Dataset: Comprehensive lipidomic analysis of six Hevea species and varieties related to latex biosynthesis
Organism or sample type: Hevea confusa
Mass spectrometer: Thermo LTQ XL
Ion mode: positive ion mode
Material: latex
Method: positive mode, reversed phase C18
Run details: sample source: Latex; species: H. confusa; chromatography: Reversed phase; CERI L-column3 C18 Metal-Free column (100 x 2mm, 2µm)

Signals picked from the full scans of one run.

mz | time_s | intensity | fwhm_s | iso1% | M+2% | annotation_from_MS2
263.1 | 620 | 2.4e4 | 17 | 18 | - | C15H19O4+
397.2 | 620 | 1.3e4 | 17 | - | - |
481.3 | 634 | 9.9e3 | 10 | - | - |
339.3 | 634 | 9.0e3 | 10 | - | - |
381.3 | 637 | 1.5e4 | 10 | - | - |
1258.6 | 647 | 4.3e4 | 20 | 76 | - |
282.3 | 676 | 2.1e4 | 9 | 21 | - |
1506.7 | 682 | 9.0e3 | 15 | 87 | - |
381.3 | 689 | 3.0e4 | 12 | - | - |
723.6 | 692 | 1.2e4 | 15 | 51 | - |
468.4 | 708 | 2.5e4 | 10 | 32 | - |
368.4 | 708 | 1.3e4 | 10 | 16 | - |
309.3 | 712 | 8.9e3 | 26 | - | - |
284.3 | 756 | 1.3e4 | 11 | - | - |
355.1 | 760 | 1.1e4 | 226 | - | - |
540.4 | 777 | 3.2e4 | 15 | 33 | - |
340.3 | 777 | 1.7e4 | 15 | - | - |
737.6 | 786 | 1.3e4 | 15 | 62 | - |
699.4 | 795 | 8.1e3 | 6 | 46 | - |
699.4 | 799 | 8.3e3 | 7 | 45 | - |
413.3 | 803 | 9.6e3 | 12 | 33 | - |
209.1 | 809 | 9.0e3 | 20 | - | - |
715.2 | 813 | 1.5e4 | 171 | 55 | - |
413.3 | 813 | 1.2e4 | 15 | - | - |
231.2 | 819 | 9.2e3 | 16 | - | - |
739.5 | 822 | 1.1e4 | 12 | 52 | - |
371.1 | 828 | 9.9e3 | 33 | 29 | - |
546.5 | 837 | 1.1e4 | 21 | 45 | - |
1006.7 | 860 | 1.5e4 | 15 | 83 | 22 |
1034.7 | 863 | 1.1e4 | 12 | 60 | - |
640.5 | 866 | 1.4e4 | 14 | - | - |
962.7 | 890 | 8.3e4 | 15 | 59 | 20 |
934.6 | 890 | 7.4e4 | 11 | 63 | 19 |
955.6 | 890 | 2.1e4 | 15 | 48 | - |
599.4 | 890 | 1.5e4 | 19 | - | - |
939.6 | 890 | 9.8e3 | 15 | - | - |
568.5 | 894 | 3.1e4 | 15 | 32 | - |
355.1 | 894 | 1.2e4 | 54 | - | - |
368.4 | 898 | 1.1e4 | 15 | - | - |
715.2 | 902 | 1.4e4 | 47 | 60 | - |
765.6 | 915 | 1.1e4 | 14 | - | - |
327.3 | 919 | 7.5e4 | 16 | 24 | - |
493.3 | 919 | 2.3e4 | 16 | 23 | - |
829.6 | 919 | 1.3e4 | 17 | 66 | - |
219.2 | 919 | 8.6e3 | 21 | - | - |
653.4 | 938 | 4.4e4 | 13 | 41 | 11 |
698.5 | 940 | 9.5e3 | 10 | 36 | - |
610.6 | 947 | 1.5e4 | 14 | 40 | - |
679.5 | 951 | 5.6e4 | 13 | 51 | 14 |
724.5 | 951 | 1.4e4 | 12 | 32 | - |
355.1 | 951 | 9.1e3 | 65 | - | - |
640.6 | 955 | 8.5e3 | 8 | - | - |
1254.8 | 960 | 8.4e3 | 4 | 86 | - |
1226.8 | 963 | 1.6e4 | 10 | 74 | - |
1154.7 | 984 | 8.4e3 | 11 | 76 | - |
1138.8 | 991 | 1.3e4 | 13 | 69 | - |
782.6 | 995 | 3.1e4 | 16 | 50 | - |
963.6 | 995 | 2.7e4 | 18 | - | - |
575.5 | 999 | 2.8e4 | 16 | 41 | - |
857.5 | 999 | 1.7e4 | 12 | - | - |
958.6 | 999 | 1.2e4 | 22 | - | - |
355.3 | 1003 | 7.2e4 | 16 | 27 | - |
327.3 | 1003 | 3.6e4 | 20 | 18 | - |
522.4 | 1003 | 8.5e3 | 16 | - | - |
599.5 | 1007 | 5.0e4 | 29 | 37 | - |
1208.8 | 1007 | 8.2e3 | 16 | - | - |
719.5 | 1011 | 2.5e4 | 25 | 53 | - |
714.5 | 1011 | 1.7e4 | 20 | 38 | - |
741.4 | 1011 | 9.0e3 | 25 | 59 | - |
638.6 | 1015 | 3.7e4 | 16 | 47 | - |
681.5 | 1024 | 3.2e4 | 16 | 47 | - |
609.3 | 1024 | 2.0e4 | 16 | 44 | - |
497.4 | 1024 | 2.0e4 | 16 | 36 | - |
668.6 | 1024 | 1.5e4 | 16 | 36 | - |
726.5 | 1024 | 9.9e3 | 16 | - | - |
371.1 | 1028 | 1.1e4 | 62 | - | - |
1210.8 | 1036 | 1.6e5 | 21 | 80 | - |
1238.8 | 1036 | 9.8e4 | 21 | 79 | - |
1231.7 | 1036 | 2.2e4 | 21 | 86 | - |
1215.8 | 1040 | 1.9e4 | 21 | 56 | - |
939.6 | 1044 | 2.4e4 | 16 | 53 | - |
934.6 | 1044 | 1.3e4 | 12 | - | - |
758.6 | 1044 | 1.2e4 | 16 | - | - | PC 34:2, C42H80NO8P [M+H]+
965.6 | 1052 | 5.1e4 | 16 | 56 | - |
784.6 | 1052 | 4.8e4 | 16 | 44 | - |
961.7 | 1052 | 1.7e4 | 16 | 33 | - |
575.5 | 1056 | 2.9e4 | 24 | 37 | - |
695.5 | 1056 | 1.6e4 | 28 | 40 | - |
690.5 | 1056 | 1.2e4 | 28 | 40 | - |
601.5 | 1064 | 8.4e4 | 24 | 37 | - |
721.5 | 1064 | 4.3e4 | 24 | 45 | - | C39H71O8P [M+Na]+
764.6 | 1064 | 2.4e4 | 20 | 47 | - |
743.5 | 1064 | 1.8e4 | 24 | 68 | 26 |
724.6 | 1064 | 1.6e4 | 16 | - | - |
699.5 | 1064 | 1.0e4 | 16 | - | - |
716.5 | 1068 | 3.1e4 | 24 | 40 | - | C39H75NO8P+
341.1 | 1073 | 8.3e3 | 102 | - | - |
586.4 | 1077 | 3.7e4 | 16 | 36 | - |
603.5 | 1077 | 9.6e3 | 21 | - | - |
355.3 | 1085 | 3.7e4 | 16 | 22 | - |
383.3 | 1085 | 1.6e4 | 25 | - | - |
666.6 | 1089 | 2.8e4 | 15 | 41 | - |
549.4 | 1089 | 1.1e4 | 28 | - | - |
371.1 | 1093 | 9.3e3 | 62 | - | - |
666.6 | 1097 | 9.2e3 | 10 | - | - |
941.6 | 1100 | 1.8e4 | 14 | 50 | - |
936.7 | 1100 | 1.0e4 | 14 | 51 | - |
760.6 | 1100 | 1.0e4 | 17 | 51 | - |
1192.8 | 1106 | 2.1e4 | 18 | 86 | - |
1220.8 | 1106 | 1.3e4 | 18 | 84 | - |
1194.8 | 1114 | 2.6e5 | 16 | - | - | C73H108O12 [M+NH4]+
1222.8 | 1114 | 1.7e5 | 16 | - | - |
577.5 | 1114 | 1.9e4 | 28 | 46 | - |
692.5 | 1114 | 9.0e3 | 24 | - | - |
697.5 | 1114 | 8.6e3 | 32 | - | - |
1194.8 | 1118 | 9.7e5 | 28 | - | - | C73H108O12 [M+NH4]+
673.5 | 1118 | 2.5e4 | 20 | 41 | - |
695.5 | 1118 | 1.1e4 | 24 | - | - |
1223.8 | 1122 | 4.6e5 | 16 | 44 | 13 |
1215.7 | 1122 | 1.2e5 | 16 | 78 | - |
1197.8 | 1122 | 9.2e4 | 16 | 24 | - |
967.6 | 1122 | 8.2e4 | 20 | 66 | 21 |
962.7 | 1122 | 5.5e4 | 20 | 58 | 20 |
1199.8 | 1122 | 5.2e4 | 16 | 88 | - |
786.6 | 1122 | 3.6e4 | 24 | 43 | - | PC 36:2, C44H84NO8P [M+H]+
1208.8 | 1122 | 1.5e4 | 20 | 89 | - |
990.7 | 1122 | 1.1e4 | 16 | 70 | - |
983.6 | 1122 | 1.0e4 | 20 | 60 | - |
745.4 | 1126 | 1.0e4 | 28 | 49 | - |
792.2 | 1126 | 8.5e3 | 92 | - | - |
1010.5 | 1126 | 8.3e3 | 265 | - | - |
603.5 | 1130 | 6.0e4 | 37 | 43 | 8 |
723.5 | 1134 | 3.5e4 | 37 | 47 | - | C39H73O8P [M+Na]+
718.5 | 1134 | 3.1e4 | 37 | 47 | 7 |
746.6 | 1134 | 1.2e4 | 32 | 44 | - |
427.3 | 1146 | 2.5e4 | 16 | - | - |
355.1 | 1150 | 2.0e4 | 29 | 27 | 14 |
371.1 | 1150 | 9.0e3 | 47 | - | - |
281.1 | 1150 | 8.4e3 | 35 | - | - |
663.3 | 1173 | 1.8e4 | 29 | - | - |
969.6 | 1177 | 7.5e4 | 15 | 55 | - |
964.7 | 1177 | 3.6e4 | 15 | 70 | - |
788.6 | 1177 | 2.9e4 | 19 | - | - |
709.5 | 1180 | 8.7e5 | 11 | 44 | 7 |
639.5 | 1180 | 2.6e4 | 15 | - | - |
337.3 | 1180 | 2.0e4 | 19 | - | - |
495.3 | 1180 | 1.7e4 | 19 | - | - |
663.2 | 1180 | 1.3e4 | 15 | - | - |
599.5 | 1180 | 9.7e3 | 23 | - | - |
663.5 | 1184 | 7.5e6 | 15 | 35 | 12 |
1342.9 | 1184 | 5.5e5 | 15 | 93 | - |
607.4 | 1184 | 4.8e5 | 15 | 43 | 8 |
680.5 | 1184 | 4.4e5 | 15 | 40 | 10 |
685.4 | 1184 | 3.5e5 | 19 | 47 | 10 |
1371.0 | 1184 | 3.0e5 | 15 | 99 | - |
701.4 | 1184 | 1.4e5 | 19 | 35 | - |
551.3 | 1184 | 7.4e4 | 15 | 49 | - |
694.5 | 1184 | 6.1e4 | 15 | 32 | - |
1347.9 | 1184 | 5.2e4 | 11 | - | - |
736.5 | 1184 | 4.1e4 | 15 | 38 | - |
723.5 | 1184 | 3.1e4 | 15 | - | - |
1129.9 | 1184 | 2.5e4 | 19 | - | - |
736.5 | 1184 | 2.5e4 | 11 | 64 | - |
724.5 | 1184 | 2.4e4 | 15 | - | - |
664.4 | 1184 | 1.9e4 | 15 | - | - |
708.4 | 1184 | 1.1e4 | 19 | - | - |
762.4 | 1184 | 1.1e4 | 31 | - | - |
663.2 | 1184 | 1.1e4 | 15 | - | - |
1106.7 | 1184 | 1.1e4 | 19 | - | - |
663.1 | 1184 | 1.1e4 | 15 | - | - |
663.2 | 1184 | 1.0e4 | 15 | - | - |
341.1 | 1184 | 1.0e4 | 81 | - | - |
663.0 | 1184 | 9.4e3 | 15 | - | - |
1146.5 | 1184 | 8.8e3 | 43 | - | - |
1163.7 | 1184 | 8.7e3 | 31 | - | - |
663.5 | 1187 | 5.5e6 | 15 | 48 | 16 |
751.5 | 1187 | 1.4e4 | 23 | - | - |
663.5 | 1191 | 2.7e6 | 12 | 1 | - |
605.5 | 1191 | 2.9e4 | 20 | 52 | - |
725.5 | 1191 | 2.1e4 | 24 | 31 | - |
720.5 | 1191 | 1.7e4 | 35 | - | - |
708.5 | 1195 | 5.6e5 | 16 | - | - |
359.0 | 1207 | 8.4e3 | 24 | - | - |
429.1 | 1212 | 3.2e4 | 20 | 24 | 23 |
355.1 | 1212 | 2.3e4 | 20 | 16 | - |
684.2 | 1212 | 1.9e4 | 20 | - | - |
281.1 | 1212 | 1.0e4 | 20 | - | - |
221.1 | 1212 | 9.0e3 | 20 | - | - |
341.1 | 1212 | 8.6e3 | 37 | - | - |
415.1 | 1212 | 8.5e3 | 20 | - | - |
468.8 | 1216 | 1.5e4 | 41 | - | - |
710.6 | 1220 | 1.3e4 | 16 | - | - |
682.6 | 1220 | 1.0e4 | 16 | - | - |
685.4 | 1224 | 2.5e4 | 20 | 48 | - |
615.5 | 1232 | 5.9e4 | 16 | 51 | 8 |
337.3 | 1232 | 3.3e4 | 16 | 14 | - |
313.3 | 1232 | 2.9e4 | 16 | - | - |
575.5 | 1232 | 2.3e4 | 20 | 40 | - |
631.5 | 1232 | 1.6e4 | 16 | - | - |
610.5 | 1232 | 1.1e4 | 16 | - | - |
852.7 | 1232 | 9.8e3 | 12 | - | - |
641.5 | 1240 | 4.4e4 | 16 | 40 | - |
339.3 | 1240 | 2.2e4 | 16 | - | - |
601.5 | 1240 | 1.7e4 | 20 | 31 | - |
657.5 | 1240 | 1.2e4 | 16 | - | - |
742.6 | 1244 | 8.5e3 | 39 | - | - |
598.6 | 1244 | 8.4e3 | 16 | - | - |
684.6 | 1248 | 2.2e4 | 12 | 46 | - |
667.6 | 1248 | 1.4e4 | 12 | 53 | - |
712.6 | 1248 | 1.3e4 | 12 | 36 | 29 |
689.5 | 1248 | 1.1e4 | 12 | - | - |
565.6 | 1256 | 8.8e3 | 14 | - | - |
844.7 | 1266 | 3.6e4 | 16 | 51 | 14 |
866.7 | 1266 | 3.3e4 | 21 | 54 | - |
682.6 | 1266 | 2.0e4 | 16 | 53 | - |
1258.6 | 1266 | 9.0e3 | 198 | - | - |
928.8 | 1271 | 9.6e3 | 16 | - | - |
503.1 | 1275 | 3.1e4 | 21 | 37 | 22 |
758.2 | 1275 | 3.0e4 | 25 | 62 | - |
429.1 | 1275 | 2.3e4 | 21 | 31 | 22 |
760.2 | 1275 | 1.5e4 | 16 | - | - |
341.1 | 1275 | 1.2e4 | 29 | - | - |
299.1 | 1275 | 1.1e4 | 21 | - | - |
415.0 | 1279 | 9.7e3 | 45 | - | - |
883.2 | 1279 | 9.3e3 | 96 | - | - |
281.1 | 1279 | 8.8e3 | 25 | - | - |
784.7 | 1283 | 1.5e4 | 16 | 40 | - |
756.6 | 1283 | 1.2e4 | 21 | 53 | - |
617.5 | 1287 | 1.8e4 | 21 | 46 | - |
339.3 | 1291 | 2.2e4 | 21 | - | - |
848.7 | 1291 | 1.1e4 | 16 | - | - |
577.5 | 1291 | 8.5e3 | 16 | - | - |
419.4 | 1295 | 1.2e4 | 16 | - | - |
475.4 | 1295 | 1.2e4 | 20 | - | - |
880.7 | 1299 | 1.0e4 | 12 | - | - |
858.7 | 1299 | 1.0e4 | 20 | - | - |
643.5 | 1303 | 6.3e4 | 20 | 42 | 9 |
341.3 | 1303 | 3.1e4 | 29 | - | - |
337.3 | 1303 | 2.7e4 | 16 | 15 | - |
603.5 | 1303 | 2.6e4 | 25 | 48 | - |
659.5 | 1303 | 2.2e4 | 20 | 31 | - |
638.6 | 1303 | 1.7e4 | 20 | 35 | - |
666.6 | 1303 | 1.5e4 | 20 | - | - |
1010.4 | 1308 | 9.3e3 | 149 | - | - |
591.4 | 1320 | 9.4e3 | 20 | - | - |
673.6 | 1328 | 2.1e4 | 16 | 42 | - |
926.8 | 1328 | 1.2e4 | 16 | 84 | - |
751.6 | 1328 | 9.7e3 | 16 | - | - |
881.7 | 1328 | 8.8e3 | 41 | - | - |
832.2 | 1332 | 5.1e4 | 12 | - | - |
833.2 | 1332 | 4.4e4 | 16 | 75 | - |
355.1 | 1332 | 3.5e4 | 21 | 26 | 14 |
682.6 | 1332 | 1.9e4 | 16 | - | - |
429.1 | 1332 | 1.7e4 | 21 | - | - |
503.1 | 1332 | 1.6e4 | 29 | 36 | - |
577.1 | 1332 | 1.5e4 | 12 | - | - |
415.1 | 1332 | 1.3e4 | 21 | - | - |
281.1 | 1332 | 1.1e4 | 21 | - | - |
872.7 | 1332 | 1.1e4 | 16 | - | - |
221.1 | 1332 | 1.0e4 | 21 | - | - |
415.0 | 1332 | 9.9e3 | 65 | - | - |
894.7 | 1332 | 8.2e3 | 29 | - | - |
902.7 | 1340 | 1.3e4 | 12 | 71 | - |
880.7 | 1340 | 1.1e4 | 16 | - | - |
570.4 | 1348 | 2.8e4 | 12 | 31 | - |
889.7 | 1348 | 1.7e4 | 16 | 55 | - |
812.7 | 1348 | 1.6e4 | 16 | 45 | - |
912.7 | 1348 | 1.2e4 | 16 | - | - |
809.6 | 1348 | 1.2e4 | 25 | 59 | - |
645.5 | 1357 | 3.0e4 | 16 | 40 | - |
942.8 | 1357 | 2.2e4 | 16 | 58 | - |
970.8 | 1357 | 2.1e4 | 12 | - | - |
605.5 | 1357 | 1.3e4 | 20 | - | - |
859.6 | 1357 | 8.4e3 | 29 | - | - |
339.3 | 1357 | 8.2e3 | 16 | - | - |
684.6 | 1361 | 3.8e4 | 12 | 38 | - |
706.6 | 1361 | 1.5e4 | 16 | 43 | - |
666.6 | 1361 | 1.0e4 | 16 | - | - |
792.2 | 1373 | 1.3e4 | 186 | 30 | - |
861.7 | 1377 | 1.2e5 | 16 | 62 | 17 |
856.7 | 1377 | 1.1e5 | 16 | 62 | 18 |
884.7 | 1377 | 8.3e4 | 16 | 61 | 22 |
877.6 | 1377 | 4.3e4 | 16 | 70 | - |
397.4 | 1377 | 2.5e4 | 16 | 29 | - |
906.3 | 1381 | 8.6e4 | 16 | 79 | - |
429.1 | 1381 | 3.7e4 | 16 | 34 | - |
355.1 | 1381 | 3.1e4 | 20 | - | - |
503.1 | 1381 | 1.3e4 | 20 | - | - |
281.1 | 1381 | 1.2e4 | 20 | - | - |
651.1 | 1381 | 9.1e3 | 16 | - | - |
415.1 | 1381 | 8.9e3 | 20 | - | - |
882.7 | 1389 | 1.2e4 | 16 | 64 | - |
807.2 | 1393 | 1.2e4 | 174 | - | - |
1222.9 | 1398 | 1.8e4 | 24 | - | - |
1228.9 | 1398 | 1.7e4 | 24 | - | - |
647.7 | 1401 | 5.9e4 | 12 | 36 | - |
647.5 | 1405 | 1.1e5 | 16 | 19 | 17 |
647.4 | 1405 | 1.1e5 | 16 | 19 | 18 |
647.5 | 1405 | 1.0e5 | 20 | 20 | 19 |
647.5 | 1405 | 9.0e4 | 16 | 24 | 21 |
647.4 | 1405 | 8.8e4 | 16 | 23 | 21 |
647.5 | 1405 | 8.4e4 | 16 | 25 | 22 |
648.5 | 1405 | 7.6e4 | 16 | 25 | - |
647.6 | 1405 | 6.2e4 | 19 | 34 | - |
647.3 | 1405 | 5.5e4 | 20 | 54 | - |
647.7 | 1405 | 5.3e4 | 12 | 40 | - |
647.6 | 1405 | 5.2e4 | 16 | 41 | - |
647.7 | 1405 | 4.9e4 | 12 | 43 | - |
647.7 | 1405 | 4.4e4 | 16 | 48 | - |
403.2 | 1405 | 4.1e4 | 16 | - | - |
647.8 | 1405 | 3.8e4 | 12 | 56 | - |
648.3 | 1405 | 3.5e4 | 12 | 55 | - |
647.7 | 1405 | 3.4e4 | 16 | 62 | - |
647.2 | 1405 | 3.4e4 | 20 | - | - |
647.9 | 1405 | 3.4e4 | 12 | 63 | - |
648.6 | 1405 | 3.3e4 | 16 | 57 | - |
647.8 | 1405 | 3.1e4 | 16 | 67 | - |
647.8 | 1405 | 3.0e4 | 16 | 67 | - |
1129.9 | 1405 | 2.8e4 | 20 | - | - |
648.2 | 1405 | 2.7e4 | 16 | - | - |
239.1 | 1405 | 2.3e4 | 20 | - | - |
647.0 | 1405 | 2.2e4 | 16 | - | - |
647.1 | 1405 | 2.2e4 | 16 | - | - |
646.9 | 1405 | 1.8e4 | 20 | - | - |
647.0 | 1405 | 1.4e4 | 16 | - | - |
646.8 | 1405 | 1.2e4 | 16 | - | - |
646.7 | 1405 | 1.1e4 | 12 | - | - |
813.2 | 1405 | 1.0e4 | 47 | - | - |
209.1 | 1405 | 9.3e3 | 35 | - | - |
647.5 | 1407 | 1.8e7 | 12 | 0 | 4 |
648.5 | 1407 | 6.0e4 | 12 | 32 | - |
648.4 | 1407 | 5.6e4 | 16 | 34 | - |
648.5 | 1407 | 4.9e4 | 12 | 39 | - |
347.2 | 1407 | 4.8e4 | 16 | - | - |
663.5 | 1407 | 4.7e4 | 35 | 43 | - |
648.6 | 1407 | 4.5e4 | 16 | 42 | - |
648.3 | 1407 | 4.3e4 | 12 | 43 | - |
648.4 | 1407 | 4.3e4 | 16 | 44 | - |
647.7 | 1407 | 4.1e4 | 12 | 51 | - |
648.4 | 1407 | 3.8e4 | 16 | 49 | - |
647.7 | 1407 | 3.7e4 | 12 | 57 | - |
647.7 | 1407 | 3.7e4 | 19 | 58 | - |
648.6 | 1407 | 3.4e4 | 16 | 55 | - |
648.6 | 1407 | 3.4e4 | 12 | 56 | - |
647.8 | 1407 | 3.3e4 | 12 | 63 | - |
648.6 | 1407 | 3.3e4 | 12 | 58 | - |
647.8 | 1407 | 3.1e4 | 16 | 64 | - |
591.4 | 1407 | 3.1e4 | 16 | 44 | - |
648.3 | 1407 | 3.1e4 | 16 | 61 | - |
647.2 | 1407 | 3.0e4 | 20 | - | - |
647.8 | 1407 | 2.9e4 | 12 | - | - |
647.8 | 1407 | 2.9e4 | 12 | - | - |
647.2 | 1407 | 2.8e4 | 20 | - | - |
647.2 | 1407 | 2.8e4 | 20 | - | - |
647.2 | 1407 | 2.8e4 | 20 | - | - |
355.2 | 1407 | 2.8e4 | 20 | - | - |
647.9 | 1407 | 2.5e4 | 16 | - | - |
648.2 | 1407 | 2.5e4 | 12 | - | - |
647.1 | 1407 | 2.5e4 | 16 | - | - |
648.1 | 1407 | 2.4e4 | 12 | - | - |
501.3 | 1407 | 2.4e4 | 20 | - | - |
647.9 | 1407 | 2.4e4 | 12 | - | - |
647.1 | 1407 | 2.2e4 | 20 | - | - |
647.1 | 1407 | 2.2e4 | 20 | - | - |
459.3 | 1407 | 2.1e4 | 16 | - | - |
647.1 | 1407 | 2.0e4 | 16 | - | - |
647.0 | 1407 | 1.8e4 | 16 | - | - |
646.9 | 1407 | 1.6e4 | 12 | - | - |
1106.7 | 1407 | 1.6e4 | 20 | - | - |
646.9 | 1407 | 1.5e4 | 16 | - | - |
647.0 | 1407 | 1.5e4 | 16 | - | - |
646.9 | 1407 | 1.4e4 | 16 | - | - |
1146.6 | 1407 | 1.3e4 | 23 | - | - |
646.8 | 1407 | 1.3e4 | 16 | - | - |
646.7 | 1407 | 1.3e4 | 12 | - | - |
646.8 | 1407 | 1.3e4 | 12 | - | - |
646.9 | 1407 | 1.2e4 | 20 | - | - |
1303.3 | 1407 | 9.9e3 | 27 | - | - |
647.5 | 1410 | 1.4e7 | 9 | 0 | 6 |
648.5 | 1410 | 8.0e6 | 12 | 0 | 4 |
708.5 | 1410 | 2.1e4 | 31 | 57 | - |
647.5 | 1414 | 7.4e6 | 10 | 0 | 11 |
837.7 | 1414 | 1.2e5 | 14 | 51 | - |
832.7 | 1414 | 6.9e4 | 14 | 53 | - |
853.6 | 1414 | 4.3e4 | 14 | - | - |
968.8 | 1414 | 2.4e4 | 14 | - | - |
941.7 | 1414 | 2.2e4 | 11 | - | - |
647.5 | 1417 | 3.7e6 | 15 | - | - |
397.4 | 1417 | 3.7e4 | 26 | 39 | - |
863.7 | 1421 | 1.3e5 | 19 | 67 | 17 |
858.7 | 1421 | 1.1e5 | 19 | 56 | - |
886.7 | 1421 | 9.5e4 | 19 | 52 | 17 |
879.6 | 1421 | 4.3e4 | 19 | 57 | - |
846.7 | 1421 | 3.6e4 | 15 | 61 | - |
818.7 | 1421 | 3.4e4 | 11 | 77 | - |
741.7 | 1421 | 2.6e4 | 15 | - | - |
1048.8 | 1421 | 1.3e4 | 15 | - | - |
341.1 | 1421 | 9.1e3 | 15 | - | - |
415.1 | 1421 | 9.1e3 | 15 | - | - |
981.3 | 1425 | 1.5e5 | 15 | 86 | - |
